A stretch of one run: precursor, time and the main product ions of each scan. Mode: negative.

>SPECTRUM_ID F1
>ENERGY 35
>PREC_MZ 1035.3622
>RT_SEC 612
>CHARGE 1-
MZ,relative abundance %
369.193,100
351.160,56
309.220,22
975.439,18
545.264,12
873.401,10
749.029,8
429.412,7
383.411,5
571.095,5
1017.606,5
711.210,4
855.655,4
333.295,3
455.344,3
587.117,3
944.581,3
549.262,3
730.973,2
707.255,2
957.379,2
340.950,2

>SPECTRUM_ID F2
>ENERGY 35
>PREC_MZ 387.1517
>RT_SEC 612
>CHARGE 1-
MZ,relative abundance %
297.193,100
225.099,35
298.181,27
226.156,8
327.182,6
339.206,2
369.218,2

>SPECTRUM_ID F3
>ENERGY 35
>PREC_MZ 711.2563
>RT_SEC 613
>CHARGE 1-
MZ,relative abundance %
369.177,100
351.261,44
309.230,35
208.107,9
267.230,7
333.268,6
651.303,4
225.193,4

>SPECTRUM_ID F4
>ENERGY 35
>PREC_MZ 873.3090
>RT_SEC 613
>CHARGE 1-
MZ,relative abundance %
369.178,100
351.251,57
309.227,36
813.275,13
333.249,10
267.219,6
429.372,4
383.181,4
711.328,2
783.391,2

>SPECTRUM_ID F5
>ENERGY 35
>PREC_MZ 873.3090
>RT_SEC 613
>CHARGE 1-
MZ,relative abundance %
369.186,100
351.176,51
309.098,36
370.281,21
813.313,9
267.208,8
352.229,7
310.203,7
333.261,6
855.496,3
291.070,2
711.441,2
814.291,2
383.133,2

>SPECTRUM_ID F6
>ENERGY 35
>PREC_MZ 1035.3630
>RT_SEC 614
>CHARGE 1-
MZ,relative abundance %
369.270,100
351.232,42
545.258,30
975.437,24
309.223,24
873.454,21
429.324,8
455.457,5
333.186,5
707.606,5
571.391,4
945.324,3
383.262,3
1017.371,3
718.257,3
957.334,2
711.523,2
423.171,2
585.120,2
874.365,2
731.100,2

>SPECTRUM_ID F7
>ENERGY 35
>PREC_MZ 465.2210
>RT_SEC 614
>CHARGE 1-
MZ,relative abundance %
225.063,100
226.051,17
239.180,15
310.185,13
447.270,12
256.217,5
296.344,4
251.112,4
162.925,3
448.163,3
222.245,3
208.144,2

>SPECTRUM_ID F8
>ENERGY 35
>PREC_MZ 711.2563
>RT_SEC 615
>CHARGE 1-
MZ,relative abundance %
369.161,100
351.191,48
309.117,43
208.163,8
225.167,6
333.169,6
267.190,5
651.347,5

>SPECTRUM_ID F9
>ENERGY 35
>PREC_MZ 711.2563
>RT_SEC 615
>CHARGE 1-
MZ,relative abundance %
369.196,100
351.239,40
309.178,34
370.214,15
208.034,10
225.120,6
352.221,6
267.130,5
333.303,4
310.235,4
651.358,3

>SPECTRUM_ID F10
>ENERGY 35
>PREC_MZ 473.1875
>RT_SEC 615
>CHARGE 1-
MZ,relative abundance %
225.107,100
154.055,9
163.048,2

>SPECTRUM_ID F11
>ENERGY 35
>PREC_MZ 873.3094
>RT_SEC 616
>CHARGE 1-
MZ,relative abundance %
369.176,100
351.247,52
309.140,34
370.260,17
267.142,11
813.330,10
352.278,10
333.144,7
310.243,6
814.405,6
855.405,3
711.374,3
429.292,2

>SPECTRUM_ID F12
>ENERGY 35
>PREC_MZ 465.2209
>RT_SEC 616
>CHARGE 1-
MZ,relative abundance %
225.127,100
226.089,28
310.265,19
239.250,16
256.032,9
251.110,5
154.028,4
194.985,4
169.882,4
222.222,3
182.101,2
449.290,2
163.191,2

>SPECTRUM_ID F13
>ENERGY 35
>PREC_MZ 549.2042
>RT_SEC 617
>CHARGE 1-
MZ,relative abundance %
369.201,100
351.203,35
309.210,27
225.164,8
208.148,8
297.275,7
333.209,4
267.180,2
459.364,2

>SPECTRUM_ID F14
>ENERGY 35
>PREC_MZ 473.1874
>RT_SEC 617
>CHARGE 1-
MZ,relative abundance %
225.060,100
153.964,9
163.115,3
247.154,2

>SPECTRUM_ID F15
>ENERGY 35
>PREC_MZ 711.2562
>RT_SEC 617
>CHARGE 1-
MZ,relative abundance %
369.198,100
351.182,43
309.155,41
370.275,16
352.261,10
208.153,9
310.202,8
651.448,6
225.131,6
267.083,6
333.278,4

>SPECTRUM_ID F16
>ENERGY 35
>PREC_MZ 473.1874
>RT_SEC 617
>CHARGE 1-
MZ,relative abundance %
225.110,100
226.057,8
154.022,7
163.196,2

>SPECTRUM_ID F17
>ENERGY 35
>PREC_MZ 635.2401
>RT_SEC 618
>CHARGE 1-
MZ,relative abundance %
387.169,100
319.087,86
301.083,36
297.248,33
225.159,25
473.256,19
545.284,17
259.130,12
331.167,3
489.375,2
202.075,2

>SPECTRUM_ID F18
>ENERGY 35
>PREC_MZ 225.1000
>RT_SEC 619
MZ,relative abundance %
153.972,100
163.003,31
207.102,6
181.029,5
110.039,4
87.983,4

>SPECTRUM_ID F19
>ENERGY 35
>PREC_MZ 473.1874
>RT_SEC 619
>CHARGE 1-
MZ,relative abundance %
225.066,100
153.996,10
163.111,2

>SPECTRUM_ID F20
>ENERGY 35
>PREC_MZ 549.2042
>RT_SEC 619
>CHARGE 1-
MZ,relative abundance %
369.181,100
351.275,40
309.237,31
208.048,10
297.140,10
225.177,9
333.266,4
267.166,3
459.198,3

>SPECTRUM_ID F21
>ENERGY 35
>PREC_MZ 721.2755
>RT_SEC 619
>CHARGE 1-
MZ,relative abundance %
473.207,100
225.175,29
495.302,11

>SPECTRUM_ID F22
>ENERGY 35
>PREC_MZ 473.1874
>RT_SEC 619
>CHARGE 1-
MZ,relative abundance %
225.131,100
226.081,31
154.007,9
163.039,3

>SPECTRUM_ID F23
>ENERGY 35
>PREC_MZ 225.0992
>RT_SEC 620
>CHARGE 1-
MZ,relative abundance %
154.010,100
162.998,30
207.046,6
181.122,5
110.050,3
87.943,3

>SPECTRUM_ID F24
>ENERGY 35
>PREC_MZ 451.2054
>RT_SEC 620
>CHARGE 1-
MZ,relative abundance %
225.090,100
153.984,4

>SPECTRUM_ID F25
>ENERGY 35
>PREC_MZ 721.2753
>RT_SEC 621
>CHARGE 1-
MZ,relative abundance %
473.303,100
225.166,34
495.184,14

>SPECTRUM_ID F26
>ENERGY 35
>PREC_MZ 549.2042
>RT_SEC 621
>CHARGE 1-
MZ,relative abundance %
369.177,100
351.218,34
309.225,28
225.175,8
208.014,7
333.221,6
297.240,6
267.153,2
459.325,2

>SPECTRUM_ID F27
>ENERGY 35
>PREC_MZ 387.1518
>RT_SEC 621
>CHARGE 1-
MZ,relative abundance %
297.168,100
225.108,36
327.191,5
369.235,3

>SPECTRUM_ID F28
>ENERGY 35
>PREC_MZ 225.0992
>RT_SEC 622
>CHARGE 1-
MZ,relative abundance %
154.017,100
162.994,34
207.072,6
181.160,5
87.910,4
110.063,4

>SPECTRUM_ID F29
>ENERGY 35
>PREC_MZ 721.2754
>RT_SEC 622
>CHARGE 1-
MZ,relative abundance %
473.192,100
225.092,33
495.250,15

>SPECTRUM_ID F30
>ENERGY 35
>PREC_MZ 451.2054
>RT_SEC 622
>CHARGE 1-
MZ,relative abundance %
225.176,100
383.038,67
315.180,15
154.148,6
226.026,3

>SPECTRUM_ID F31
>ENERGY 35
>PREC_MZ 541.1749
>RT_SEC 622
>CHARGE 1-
MZ,relative abundance %
495.217,100
473.253,26
225.173,7

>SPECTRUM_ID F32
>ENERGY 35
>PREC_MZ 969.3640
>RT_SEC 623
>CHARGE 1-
MZ,relative abundance %
473.234,100
743.240,27
517.247,4
721.197,3

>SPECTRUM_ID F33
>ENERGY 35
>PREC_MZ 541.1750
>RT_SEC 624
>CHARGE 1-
MZ,relative abundance %
495.213,100
473.295,29
225.173,6

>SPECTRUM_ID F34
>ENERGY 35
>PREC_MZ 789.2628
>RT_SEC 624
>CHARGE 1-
MZ,relative abundance %
518.290,100
519.232,57
517.247,52
772.261,38
760.551,38
472.177,33
653.127,26
768.373,22
700.228,21
771.396,21
718.180,16
595.595,14
418.078,14
541.393,13
511.323,9
489.581,9
721.357,9
465.690,7
550.242,7
471.420,6
743.004,5
540.018,5
512.117,3

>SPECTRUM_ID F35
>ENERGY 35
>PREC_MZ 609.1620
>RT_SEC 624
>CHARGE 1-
MZ,relative abundance %
563.079,100
517.235,22
473.273,5

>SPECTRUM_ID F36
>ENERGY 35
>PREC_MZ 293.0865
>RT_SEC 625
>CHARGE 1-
MZ,relative abundance %
225.093,100

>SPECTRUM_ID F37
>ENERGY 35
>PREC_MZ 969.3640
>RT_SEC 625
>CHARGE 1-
MZ,relative abundance %
473.331,100
743.269,37
517.285,5
721.205,2

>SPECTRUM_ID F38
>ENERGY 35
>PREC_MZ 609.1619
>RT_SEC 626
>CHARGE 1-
MZ,relative abundance %
563.065,100
517.338,19
473.279,5

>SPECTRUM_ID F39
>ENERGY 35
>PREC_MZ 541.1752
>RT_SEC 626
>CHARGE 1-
MZ,relative abundance %
495.212,100
473.241,27
225.175,5

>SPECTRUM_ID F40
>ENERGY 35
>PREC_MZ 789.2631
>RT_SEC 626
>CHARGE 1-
MZ,relative abundance %
652.953,100
519.304,82
721.080,70
518.348,60
517.299,48
772.267,43
771.181,40
760.270,39
718.336,22
540.315,17
743.023,14
666.381,12
490.365,11
488.437,7
755.279,5
541.218,4
740.673,4
607.260,3
653.599,3
483.386,3
525.503,3
515.330,3
502.355,2
704.732,2

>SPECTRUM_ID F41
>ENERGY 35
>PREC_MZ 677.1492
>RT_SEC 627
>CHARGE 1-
MZ,relative abundance %
631.048,100
608.893,18
585.193,17
541.035,6
473.047,3

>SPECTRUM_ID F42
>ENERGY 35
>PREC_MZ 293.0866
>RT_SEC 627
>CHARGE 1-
MZ,relative abundance %
225.093,100

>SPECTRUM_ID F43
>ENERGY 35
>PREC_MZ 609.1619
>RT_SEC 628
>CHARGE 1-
MZ,relative abundance %
563.083,100
517.236,21
473.218,5

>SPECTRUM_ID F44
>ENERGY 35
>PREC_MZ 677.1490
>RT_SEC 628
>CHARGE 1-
MZ,relative abundance %
631.117,100
540.993,25
608.774,25
585.211,14
473.037,3
429.205,2

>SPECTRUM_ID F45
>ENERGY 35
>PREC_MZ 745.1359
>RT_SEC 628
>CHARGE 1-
MZ,relative abundance %
677.154,100
702.283,64
504.323,62
703.112,50
609.171,41
505.004,28
672.458,23
367.088,22
518.156,21
726.549,18
675.217,14
463.017,14
482.217,13
664.073,12
592.971,11
451.545,9
556.252,7
503.225,7
519.320,7
496.180,5
495.115,4
552.266,4

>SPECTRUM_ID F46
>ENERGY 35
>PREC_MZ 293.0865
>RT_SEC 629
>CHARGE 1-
MZ,relative abundance %
225.091,100

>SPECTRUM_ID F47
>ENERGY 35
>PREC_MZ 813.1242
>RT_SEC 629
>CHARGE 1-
MZ,relative abundance %
677.454,100
744.561,94
676.784,88
540.935,61
767.380,28
789.821,27
591.109,27
766.293,19
608.796,17
779.296,16
745.426,14

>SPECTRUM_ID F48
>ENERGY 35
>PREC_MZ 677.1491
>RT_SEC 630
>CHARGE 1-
MZ,relative abundance %
608.975,100
631.170,82
540.992,52
585.206,20
472.907,13
578.100,5
405.365,3
429.319,3
508.285,2

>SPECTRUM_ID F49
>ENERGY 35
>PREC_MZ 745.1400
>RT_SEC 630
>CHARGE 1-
MZ,relative abundance %
676.930,100
608.972,68
504.285,37
481.003,36
703.195,32
664.014,28
473.109,22
661.192,21
652.007,18
701.824,17
662.404,16
459.428,14
541.008,14
503.096,12
690.242,11
726.357,11
517.170,11
701.129,9
496.490,8
563.432,8
520.896,7
699.122,5
704.218,5
568.342,5
686.337,4
217.934,3

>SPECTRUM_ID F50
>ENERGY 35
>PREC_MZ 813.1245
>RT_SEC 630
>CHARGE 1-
MZ,relative abundance %
676.922,100
744.626,69
743.197,59
675.068,32
786.485,23
576.251,17
545.327,16
541.155,12
766.982,12
517.249,11
702.372,10
745.509,9
633.482,7

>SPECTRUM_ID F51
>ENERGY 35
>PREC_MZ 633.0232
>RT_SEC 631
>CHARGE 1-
MZ,relative abundance %
586.115,100
587.044,31
565.234,8
465.291,4
346.972,4
518.456,3
252.047,3
585.083,2
539.386,2

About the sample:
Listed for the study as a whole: food metagenome, blank sample
Acquired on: LTQ-FT (Thermo Fisher Scientific)
Sample: food: Pork sausage Vienna; organism: food metagenome
Data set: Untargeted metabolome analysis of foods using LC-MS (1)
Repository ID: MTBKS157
